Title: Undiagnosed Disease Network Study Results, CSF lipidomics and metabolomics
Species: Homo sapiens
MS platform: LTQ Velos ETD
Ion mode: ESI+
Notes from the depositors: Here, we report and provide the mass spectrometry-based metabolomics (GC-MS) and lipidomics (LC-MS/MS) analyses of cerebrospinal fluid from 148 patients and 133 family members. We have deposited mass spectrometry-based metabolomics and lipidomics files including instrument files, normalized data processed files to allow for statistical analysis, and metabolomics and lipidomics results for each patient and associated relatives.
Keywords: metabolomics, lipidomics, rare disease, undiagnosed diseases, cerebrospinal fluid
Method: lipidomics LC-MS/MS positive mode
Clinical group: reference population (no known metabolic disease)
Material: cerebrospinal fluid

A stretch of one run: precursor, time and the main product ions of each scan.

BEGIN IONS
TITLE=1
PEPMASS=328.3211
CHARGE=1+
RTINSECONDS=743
72.098 19
269.132 1
270.184 1
283.265 100
284.106 2
285.201 1
286.218 6
310.316 5
311.198 7
END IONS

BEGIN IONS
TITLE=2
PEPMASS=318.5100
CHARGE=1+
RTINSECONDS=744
97.103 13
99.104 24
101.121 12
111.143 72
143.043 25
157.102 31
169.118 26
207.249 22
233.076 13
243.137 13
258.125 16
273.994 14
283.097 17
301.184 100
END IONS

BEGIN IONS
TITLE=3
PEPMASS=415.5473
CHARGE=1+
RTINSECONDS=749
114.994 100
116.007 2
119.109 2
327.114 1
355.017 2
356.126 1
357.187 3
397.199 4
398.181 2
END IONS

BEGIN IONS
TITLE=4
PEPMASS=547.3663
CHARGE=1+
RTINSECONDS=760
210.118 26
237.292 5
283.223 5
357.333 6
462.010 7
473.235 7
487.215 22
488.426 6
489.276 22
503.250 7
511.355 7
529.281 85
530.331 100
538.604 8
END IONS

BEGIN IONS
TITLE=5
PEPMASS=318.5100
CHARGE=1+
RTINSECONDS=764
95.103 28
99.031 18
111.130 46
115.116 11
141.157 10
157.050 43
169.123 10
191.153 15
209.074 10
255.268 10
260.136 12
283.203 11
300.198 20
301.134 100
END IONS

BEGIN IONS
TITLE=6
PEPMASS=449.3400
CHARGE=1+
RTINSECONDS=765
141.167 21
169.085 27
290.297 25
291.219 18
308.233 16
309.294 12
319.303 12
361.139 13
389.140 31
391.108 22
393.189 13
413.342 14
431.312 100
432.419 33
END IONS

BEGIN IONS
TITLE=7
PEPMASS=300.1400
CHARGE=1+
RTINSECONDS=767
181.207 5
199.170 5
215.150 10
226.137 7
236.106 7
237.109 7
240.206 11
241.097 14
243.130 6
258.210 7
259.140 6
272.077 10
282.237 35
283.099 100
END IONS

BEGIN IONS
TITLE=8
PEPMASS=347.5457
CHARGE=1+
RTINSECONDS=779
110.033 37
123.118 54
128.954 63
132.988 54
164.919 57
187.114 38
204.914 44
228.148 38
235.051 100
291.114 71
303.153 44
END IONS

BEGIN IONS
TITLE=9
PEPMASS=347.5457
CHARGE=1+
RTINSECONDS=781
122.989 25
169.164 16
263.043 26
271.036 17
285.301 15
288.313 22
289.140 49
291.024 17
301.122 27
303.118 37
312.173 15
329.341 100
330.171 76
331.110 27
END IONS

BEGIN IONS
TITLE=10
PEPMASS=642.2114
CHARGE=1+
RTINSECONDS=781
221.087 7
223.062 12
237.080 45
267.000 14
281.051 26
285.009 17
299.063 13
323.777 7
341.019 15
355.071 100
359.028 11
371.095 8
457.866 9
602.396 7
END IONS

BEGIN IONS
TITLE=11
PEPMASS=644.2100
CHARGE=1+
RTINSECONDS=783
223.017 14
355.096 7
356.122 7
357.083 16
371.107 13
372.128 11
373.181 30
445.187 5
446.151 6
447.157 19
594.537 24
595.177 100
609.276 18
627.504 11
END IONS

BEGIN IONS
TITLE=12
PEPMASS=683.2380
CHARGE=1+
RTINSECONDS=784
551.563 14
553.369 22
598.029 25
598.844 15
609.387 11
623.180 38
625.350 37
627.422 74
639.108 20
647.077 25
653.138 11
665.303 100
666.471 16
674.514 12
END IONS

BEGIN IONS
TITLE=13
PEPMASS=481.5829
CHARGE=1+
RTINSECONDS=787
120.081 10
121.063 1
121.087 79
122.090 2
131.049 1
163.076 3
181.108 100
182.112 2
END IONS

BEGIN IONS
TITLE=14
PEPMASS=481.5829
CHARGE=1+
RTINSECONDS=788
120.017 5
121.048 25
163.080 2
181.094 100
182.081 4
422.478 1
423.215 2
449.527 97
463.340 7
464.250 1
END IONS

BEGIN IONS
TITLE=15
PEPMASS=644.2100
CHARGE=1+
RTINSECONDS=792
223.228 8
355.009 15
357.101 18
371.246 14
373.133 26
447.128 25
459.498 8
559.229 21
579.104 12
586.240 7
595.101 100
609.163 21
626.391 13
627.518 52
END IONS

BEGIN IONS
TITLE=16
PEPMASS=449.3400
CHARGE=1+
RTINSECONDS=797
91.901 74
95.085 74
128.954 100
149.023 100
163.148 87
287.936 68
389.185 81
END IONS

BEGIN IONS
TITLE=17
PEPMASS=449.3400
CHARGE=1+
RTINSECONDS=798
141.177 21
289.233 9
290.216 18
291.334 12
307.289 10
365.035 10
389.169 38
390.323 27
391.200 27
403.296 8
405.128 13
413.238 15
431.279 100
432.269 22
END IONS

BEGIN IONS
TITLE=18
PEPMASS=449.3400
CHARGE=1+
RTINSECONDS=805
141.078 19
147.190 41
148.155 15
290.223 18
291.224 27
309.355 11
389.301 48
391.395 20
403.257 9
407.389 10
413.350 12
415.718 14
431.252 100
432.384 25
END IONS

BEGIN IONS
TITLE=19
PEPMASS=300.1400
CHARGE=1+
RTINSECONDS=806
109.150 5
149.155 8
168.036 5
226.161 5
229.222 5
240.101 23
241.036 9
242.144 9
254.223 7
258.970 6
265.211 16
281.324 5
282.222 35
283.132 100
END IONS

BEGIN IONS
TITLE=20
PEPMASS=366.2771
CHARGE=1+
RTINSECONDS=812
89.070 5
121.014 100
209.183 1
211.177 31
229.173 16
348.127 1
349.117 1
END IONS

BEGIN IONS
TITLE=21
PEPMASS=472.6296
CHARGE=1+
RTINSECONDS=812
105.030 2
121.092 9
138.102 100
139.057 4
153.105 21
415.472 1
455.224 2
END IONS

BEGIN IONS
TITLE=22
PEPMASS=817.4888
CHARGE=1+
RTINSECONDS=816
203.124 1
265.014 3
282.983 100
535.485 30
547.326 2
557.494 28
575.481 5
591.399 1
609.345 2
799.670 2
END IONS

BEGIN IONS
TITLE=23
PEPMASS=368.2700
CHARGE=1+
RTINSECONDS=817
91.079 6
121.150 4
122.135 2
123.014 100
193.074 2
209.991 2
211.241 34
229.279 19
283.307 3
309.082 2
322.338 5
325.250 4
350.205 18
351.269 8
END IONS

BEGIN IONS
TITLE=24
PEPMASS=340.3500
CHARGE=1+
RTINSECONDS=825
125.166 2
128.129 2
149.161 2
164.215 2
178.228 2
198.228 2
199.251 2
241.277 4
269.299 4
283.322 3
304.356 55
305.321 15
322.363 100
323.320 28
END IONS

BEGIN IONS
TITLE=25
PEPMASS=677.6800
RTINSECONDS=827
303.355 1
304.369 1
321.374 2
322.344 4
323.317 2
339.374 100
340.354 52
659.595 1
END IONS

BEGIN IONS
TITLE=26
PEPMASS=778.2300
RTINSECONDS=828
371.106 8
373.114 10
431.063 9
439.184 10
440.304 22
441.300 13
445.027 7
447.232 13
503.167 8
505.098 19
741.727 8
743.138 100
760.552 7
761.533 7
END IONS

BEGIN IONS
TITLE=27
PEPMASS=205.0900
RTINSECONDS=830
81.063 5
107.148 18
121.086 31
123.133 19
133.104 3
135.139 56
137.095 2
145.058 1
147.094 4
149.055 100
161.118 3
164.102 3
177.182 8
187.081 9
END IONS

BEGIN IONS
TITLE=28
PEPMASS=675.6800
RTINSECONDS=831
111.118 5
153.127 4
153.975 4
157.091 3
159.954 4
184.073 9
303.306 19
321.315 30
338.342 100
414.879 4
593.364 4
609.028 4
613.954 5
616.935 5
END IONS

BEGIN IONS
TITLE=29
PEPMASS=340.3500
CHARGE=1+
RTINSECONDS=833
171.182 2
185.164 2
242.286 3
255.262 3
256.323 3
269.329 3
270.287 3
284.350 3
303.362 3
304.321 12
305.326 52
322.382 25
323.344 100
340.348 25
END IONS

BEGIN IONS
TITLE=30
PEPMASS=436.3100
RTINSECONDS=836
98.975 2
376.289 68
394.300 12
436.310 100
END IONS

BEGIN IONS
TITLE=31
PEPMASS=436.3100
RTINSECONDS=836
324.201 1
351.045 3
360.699 2
376.271 100
377.284 6
378.129 3
379.156 1
390.334 2
391.252 11
394.225 2
400.139 2
401.205 2
418.263 9
419.260 3
END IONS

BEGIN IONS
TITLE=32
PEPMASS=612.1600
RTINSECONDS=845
341.100 1
400.908 1
474.946 8
563.000 34
579.005 22
593.548 3
595.024 100
596.029 1
END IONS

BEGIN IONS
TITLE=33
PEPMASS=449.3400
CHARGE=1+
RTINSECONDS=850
112.135 45
149.023 100
155.908 42
219.176 64
226.278 43
238.920 41
265.206 40
339.024 37
END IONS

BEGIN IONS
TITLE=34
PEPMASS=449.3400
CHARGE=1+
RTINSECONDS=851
141.148 52
142.139 38
289.169 17
290.195 25
291.089 39
308.114 19
309.285 22
361.207 13
389.119 40
391.041 20
413.217 24
414.077 15
431.276 100
432.159 26
END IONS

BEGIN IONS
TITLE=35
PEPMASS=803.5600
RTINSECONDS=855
203.137 5
204.179 4
205.206 2
219.119 100
220.155 83
221.139 20
561.113 3
562.156 2
617.452 2
728.462 2
729.473 6
730.495 14
784.814 9
786.366 94
END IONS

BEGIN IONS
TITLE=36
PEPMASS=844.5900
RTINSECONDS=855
408.393 52
572.265 10
626.153 41
644.431 30
674.188 14
714.507 20
745.878 13
769.467 13
786.674 15
788.465 59
791.106 13
800.941 14
826.496 36
844.602 100
END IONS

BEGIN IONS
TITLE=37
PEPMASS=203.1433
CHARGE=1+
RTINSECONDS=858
81.071 7
123.129 19
137.165 7
142.110 14
143.126 63
145.179 14
147.116 28
150.156 8
161.930 17
175.207 100
185.228 83
186.034 11
187.093 16
188.189 63
END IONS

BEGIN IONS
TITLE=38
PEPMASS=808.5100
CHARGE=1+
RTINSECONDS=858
152.007 8
153.011 1
219.175 5
220.178 3
241.157 5
242.160 3
370.174 14
371.178 16
372.180 5
588.342 3
589.345 11
590.347 9
808.515 100
END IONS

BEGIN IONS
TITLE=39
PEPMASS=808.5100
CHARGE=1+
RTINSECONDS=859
241.160 2
242.161 1
370.178 11
371.177 11
372.181 4
588.417 10
589.402 27
590.367 20
808.510 100
END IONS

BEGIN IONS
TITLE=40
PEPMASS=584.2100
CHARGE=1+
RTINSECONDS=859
163.061 1
237.080 100
238.080 32
239.076 53
311.098 5
312.100 3
313.096 6
END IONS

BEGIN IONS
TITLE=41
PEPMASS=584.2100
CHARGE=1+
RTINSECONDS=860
237.045 17
238.041 6
239.065 11
311.059 1
313.049 2
371.050 2
372.077 1
373.039 4
533.579 2
535.050 100
END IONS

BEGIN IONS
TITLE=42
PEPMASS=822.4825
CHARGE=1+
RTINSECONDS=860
300.067 3
386.106 11
518.354 12
548.337 6
604.300 100
737.225 2
762.228 2
763.384 2
764.193 2
766.490 51
790.435 2
803.571 3
804.500 3
805.581 4
END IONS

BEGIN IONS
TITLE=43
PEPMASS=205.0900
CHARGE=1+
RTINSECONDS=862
109.132 1
121.161 5
137.130 1
144.999 4
149.081 100
149.811 2
161.188 3
162.198 2
177.198 11
181.174 3
186.169 8
187.223 17
188.090 3
191.217 3
END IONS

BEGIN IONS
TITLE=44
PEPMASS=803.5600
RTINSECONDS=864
203.166 7
204.228 5
219.117 100
220.135 77
221.141 23
505.162 2
561.414 7
562.262 4
617.699 2
729.297 8
730.472 13
784.698 7
785.825 31
786.512 77
END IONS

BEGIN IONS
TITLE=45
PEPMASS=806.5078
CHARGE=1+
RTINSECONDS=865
241.115 3
370.117 20
588.295 43
806.498 100
END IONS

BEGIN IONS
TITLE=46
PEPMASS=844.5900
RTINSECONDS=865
408.320 100
434.406 19
468.471 35
499.428 18
545.028 29
625.368 20
754.601 16
760.460 19
762.289 28
764.724 40
784.608 25
786.790 19
817.186 21
826.422 69
END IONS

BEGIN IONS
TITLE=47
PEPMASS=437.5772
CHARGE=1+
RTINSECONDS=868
101.048 100
106.120 18
110.140 34
126.149 22
138.121 26
170.196 14
301.374 8
377.090 11
388.696 5
391.351 6
392.214 4
401.440 13
419.298 33
420.488 60
END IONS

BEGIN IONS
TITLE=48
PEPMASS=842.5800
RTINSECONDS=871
485.251 55
742.534 59
757.124 48
758.074 50
766.906 44
782.539 70
783.957 100
785.071 75
806.108 44
815.279 54
816.035 42
824.178 98
825.735 52
826.717 82
END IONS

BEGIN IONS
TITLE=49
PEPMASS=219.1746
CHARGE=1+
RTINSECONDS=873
91.119 11
107.113 18
123.123 7
159.135 100
161.142 13
163.199 20
173.146 21
177.203 89
178.066 14
189.080 5
191.150 5
201.189 71
201.973 8
203.148 32
END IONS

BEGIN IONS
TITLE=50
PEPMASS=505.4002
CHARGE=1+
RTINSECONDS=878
111.926 40
139.131 48
164.921 100
268.812 44
270.219 51
281.295 51
338.293 46
385.178 67
405.943 51
448.074 48
460.543 57
486.021 47
END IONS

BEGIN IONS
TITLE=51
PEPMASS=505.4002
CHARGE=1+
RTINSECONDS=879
407.279 16
419.968 13
420.857 18
442.950 16
445.197 50
447.113 24
460.803 14
461.669 14
469.108 19
470.208 21
487.394 100
488.377 39
496.802 48
497.488 26
END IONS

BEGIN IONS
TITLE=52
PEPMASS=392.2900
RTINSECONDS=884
91.097 100
147.014 6
168.079 7
183.878 7
185.801 7
282.198 7
END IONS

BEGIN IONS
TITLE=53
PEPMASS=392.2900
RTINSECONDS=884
71.069 18
113.132 32
149.076 100
150.029 39
167.012 15
167.939 10
261.143 10
262.269 14
279.095 54
280.228 78
348.266 5
357.176 5
374.318 12
375.207 10
END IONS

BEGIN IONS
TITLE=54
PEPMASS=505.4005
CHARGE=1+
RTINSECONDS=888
329.305 11
337.361 10
407.365 32
408.254 19
421.071 14
425.691 14
445.301 40
447.175 50
462.313 13
469.242 31
487.438 100
488.312 46
496.801 53
497.492 35
END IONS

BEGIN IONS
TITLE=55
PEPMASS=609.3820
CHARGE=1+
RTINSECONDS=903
363.106 12
419.180 79
451.215 10
469.342 10
475.322 73
535.482 14
549.258 39
551.136 33
553.306 22
565.061 12
574.275 11
591.420 51
592.360 30
609.391 100
END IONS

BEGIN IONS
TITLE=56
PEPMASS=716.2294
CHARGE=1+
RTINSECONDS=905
149.045 9
221.085 6
223.064 15
225.043 7
237.080 62
266.999 15
281.052 26
285.010 21
299.062 16
341.018 52
355.070 100
359.029 31
371.102 6
429.089 14
END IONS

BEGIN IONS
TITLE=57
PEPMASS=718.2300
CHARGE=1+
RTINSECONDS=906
355.136 9
357.049 6
371.130 9
373.011 13
429.011 16
430.088 15
431.055 30
445.082 13
446.102 9
447.165 28
521.124 5
652.973 11
669.015 100
683.165 43
END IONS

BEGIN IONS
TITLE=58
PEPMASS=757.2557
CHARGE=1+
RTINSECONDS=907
639.148 33
672.096 49
673.063 47
683.259 39
696.781 65
697.409 77
698.513 32
699.412 55
713.062 44
721.370 46
731.884 38
738.571 96
739.536 100
741.934 30
END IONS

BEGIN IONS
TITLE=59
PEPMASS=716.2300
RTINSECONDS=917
133.086 12
184.074 19
223.065 8
237.081 42
281.051 15
285.011 8
341.017 32
355.070 100
359.032 17
371.104 8
429.089 22
469.332 15
531.678 7
555.575 7
END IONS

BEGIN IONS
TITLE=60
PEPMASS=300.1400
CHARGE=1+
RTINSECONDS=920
167.948 9
176.167 5
195.166 5
215.000 5
229.214 6
240.065 16
241.045 17
242.040 6
253.894 13
257.033 5
265.147 7
272.280 9
282.139 57
283.141 100
END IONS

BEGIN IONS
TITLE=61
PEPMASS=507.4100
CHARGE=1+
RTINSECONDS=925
117.955 10
173.951 50
225.008 25
238.985 18
240.937 42
243.018 28
253.953 10
271.049 19
341.685 11
343.014 20
343.958 12
424.984 16
460.945 27
488.951 100
END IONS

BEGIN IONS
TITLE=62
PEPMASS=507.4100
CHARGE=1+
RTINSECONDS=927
253.107 12
395.177 26
405.169 19
419.181 31
422.992 14
447.275 83
448.441 50
449.379 33
464.487 17
471.301 29
488.750 15
489.357 100
490.312 31
498.695 17
END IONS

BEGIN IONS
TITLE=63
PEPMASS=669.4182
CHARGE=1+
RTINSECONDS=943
381.205 10
495.179 13
497.952 8
523.291 10
539.262 10
549.538 14
581.405 12
583.460 16
585.050 10
609.362 41
611.344 100
613.330 22
625.310 17
651.358 22
END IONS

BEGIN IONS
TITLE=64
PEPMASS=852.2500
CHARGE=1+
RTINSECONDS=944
281.198 4
355.090 18
356.146 9
357.025 13
371.063 5
373.128 7
431.068 6
445.123 5
447.182 5
503.054 4
505.189 10
579.136 6
815.754 6
817.064 100
END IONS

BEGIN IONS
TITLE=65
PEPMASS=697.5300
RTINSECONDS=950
146.982 8
474.467 1
492.479 3
514.460 92
638.453 100
697.526 20
END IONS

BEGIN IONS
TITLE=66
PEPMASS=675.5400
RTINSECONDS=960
184.043 100
590.183 1
591.126 1
599.506 1
614.878 1
615.530 2
617.251 1
657.472 11
658.423 1
END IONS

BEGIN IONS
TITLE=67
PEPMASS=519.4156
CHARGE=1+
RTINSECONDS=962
311.323 17
387.273 19
389.287 19
431.458 14
434.457 16
435.253 19
443.144 18
459.225 40
460.129 20
461.137 55
465.494 15
475.322 29
501.382 100
502.551 56
END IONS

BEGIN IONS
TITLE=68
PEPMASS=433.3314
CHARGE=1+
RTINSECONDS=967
85.105 44
99.097 19
115.063 11
127.093 66
141.081 84
148.975 24
275.101 100
289.108 96
293.150 28
307.179 25
320.894 10
373.171 8
415.250 20
416.255 16
END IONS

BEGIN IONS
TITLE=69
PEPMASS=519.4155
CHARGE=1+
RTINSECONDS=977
365.056 10
403.271 9
429.257 9
434.928 11
437.429 10
457.220 10
459.189 36
460.204 17
461.177 39
462.222 10
483.173 17
484.155 13
501.341 100
502.449 27
END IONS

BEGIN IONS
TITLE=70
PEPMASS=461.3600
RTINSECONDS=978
141.145 100
149.073 10
155.155 82
167.064 2
274.188 1
287.927 5
289.133 97
289.786 1
303.157 93
307.271 29
321.188 26
425.264 2
443.464 4
445.253 2
END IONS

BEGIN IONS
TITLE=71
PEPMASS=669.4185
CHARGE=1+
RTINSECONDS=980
341.356 3
345.341 3
443.134 2
470.553 4
521.421 5
548.093 3
553.098 3
555.550 4
583.926 2
607.187 2
609.307 6
611.316 100
613.229 2
651.404 9
END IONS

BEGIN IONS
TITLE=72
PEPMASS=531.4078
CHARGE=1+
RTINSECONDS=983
123.035 2
167.193 4
169.221 1
255.246 1
273.219 41
291.204 30
345.213 100
345.841 2
363.233 2
513.403 45
END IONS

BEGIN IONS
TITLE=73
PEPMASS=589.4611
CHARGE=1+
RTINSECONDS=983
97.101 8
105.001 100
164.194 8
201.256 7
222.211 6
275.249 6
324.971 6
344.954 6
345.209 13
362.155 6
461.160 5
499.221 10
505.975 6
579.439 6
END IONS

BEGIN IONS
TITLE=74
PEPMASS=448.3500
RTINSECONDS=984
85.052 22
86.060 5
99.075 16
100.122 4
141.089 62
142.115 30
148.971 8
150.006 4
289.113 46
290.143 68
307.164 11
308.243 19
431.229 7
432.054 100
END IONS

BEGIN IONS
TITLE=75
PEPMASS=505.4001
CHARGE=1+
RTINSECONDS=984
299.170 8
375.355 14
399.395 33
421.152 16
445.283 18
447.427 12
448.297 10
469.651 11
473.383 8
475.771 8
487.358 100
488.202 38
496.977 52
505.397 100
END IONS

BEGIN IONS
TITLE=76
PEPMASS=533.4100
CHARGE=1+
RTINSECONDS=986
111.134 13
125.103 5
167.191 6
273.211 37
274.240 40
275.211 18
291.218 25
292.207 28
293.184 13
345.279 61
346.253 99
347.225 51
514.440 100
515.433 39
END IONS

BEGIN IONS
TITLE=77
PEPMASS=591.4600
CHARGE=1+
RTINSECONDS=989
198.792 5
277.160 6
313.003 5
350.423 6
406.288 3
422.757 3
471.260 3
531.408 7
532.446 48
533.383 100
555.514 4
573.521 24
574.525 14
582.081 5
END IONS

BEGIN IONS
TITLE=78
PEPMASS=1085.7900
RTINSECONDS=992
629.304 79
723.658 99
785.180 44
809.810 52
828.537 63
920.777 61
985.473 67
1000.886 57
1024.384 47
1027.721 52
1053.971 41
1067.486 100
1068.841 56
1076.883 53
END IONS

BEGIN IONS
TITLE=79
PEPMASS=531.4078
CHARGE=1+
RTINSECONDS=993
97.080 2
111.085 9
123.002 1
125.085 3
167.200 5
185.208 4
255.274 1
273.174 44
273.801 1
291.178 31
345.205 100
363.266 1
512.099 2
513.389 50
END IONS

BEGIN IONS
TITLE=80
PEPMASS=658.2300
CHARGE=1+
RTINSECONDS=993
163.061 7
165.057 2
237.080 100
238.080 30
239.076 38
311.099 6
312.099 2
313.096 4
END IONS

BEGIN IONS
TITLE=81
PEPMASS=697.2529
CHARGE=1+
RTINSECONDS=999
311.250 16
467.188 12
593.257 11
598.526 17
599.523 19
603.587 14
611.880 32
637.374 43
638.591 30
639.370 36
661.019 14
666.718 11
679.136 100
680.303 42
END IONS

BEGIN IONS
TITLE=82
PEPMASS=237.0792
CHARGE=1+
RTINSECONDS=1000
104.039 39
109.146 7
123.127 11
153.055 4
159.040 6
171.071 7
177.185 19
179.092 21
191.205 10
195.200 6
201.155 9
218.211 3
219.145 100
220.146 4
END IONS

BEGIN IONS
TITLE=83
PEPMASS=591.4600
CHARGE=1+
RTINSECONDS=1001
445.180 6
461.189 13
507.147 7
515.300 6
531.252 24
532.327 20
533.425 32
534.328 6
547.031 6
555.329 7
572.443 7
573.434 92
574.420 100
591.452 45
END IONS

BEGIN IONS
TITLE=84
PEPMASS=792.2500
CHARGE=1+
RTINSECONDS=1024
184.057 11
355.059 7
371.117 7
373.105 7
429.063 10
430.104 7
431.086 12
447.123 10
503.111 14
504.142 13
505.086 32
521.187 10
743.094 100
757.166 24
END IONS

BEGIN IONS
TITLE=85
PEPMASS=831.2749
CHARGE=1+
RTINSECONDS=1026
184.083 21
665.434 6
689.319 11
697.503 8
711.651 100
746.585 8
770.657 10
771.561 33
772.613 12
773.573 7
786.727 8
795.709 8
812.780 12
813.647 27
END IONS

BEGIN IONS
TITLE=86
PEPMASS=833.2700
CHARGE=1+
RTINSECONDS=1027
355.004 53
475.369 39
507.493 54
587.428 56
689.973 41
711.754 75
713.662 99
757.623 46
773.254 93
797.676 60
806.380 55
815.003 88
815.729 100
816.624 46
END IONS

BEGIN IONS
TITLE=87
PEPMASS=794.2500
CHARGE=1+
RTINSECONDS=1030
372.215 8
431.148 21
447.127 13
448.328 11
505.218 31
506.145 19
507.134 38
734.064 11
735.778 19
743.503 9
744.414 29
745.228 100
751.418 8
759.160 37
END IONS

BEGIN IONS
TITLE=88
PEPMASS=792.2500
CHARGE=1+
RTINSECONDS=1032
281.050 12
357.156 13
371.140 18
431.014 15
444.958 12
447.133 14
503.185 23
504.078 18
505.104 67
742.613 36
743.295 100
757.287 47
760.740 14
774.641 13
END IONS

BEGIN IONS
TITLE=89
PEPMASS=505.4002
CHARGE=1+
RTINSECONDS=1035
359.298 8
385.201 10
393.357 9
401.069 9
421.065 12
443.097 10
445.275 20
446.475 15
447.227 28
461.153 11
487.306 85
488.335 37
496.983 32
505.394 100
END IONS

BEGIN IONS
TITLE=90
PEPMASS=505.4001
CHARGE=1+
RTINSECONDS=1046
281.101 14
283.109 14
393.057 12
417.179 13
445.365 27
447.380 54
461.343 15
470.197 21
473.154 25
487.453 78
488.450 49
496.895 49
497.609 14
505.406 100
END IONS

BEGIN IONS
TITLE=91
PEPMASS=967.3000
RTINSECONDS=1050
681.683 26
740.676 100
741.592 32
784.303 16
825.756 21
837.642 30
881.513 23
882.656 73
906.703 17
931.689 35
936.143 14
949.904 26
951.930 54
953.126 21
END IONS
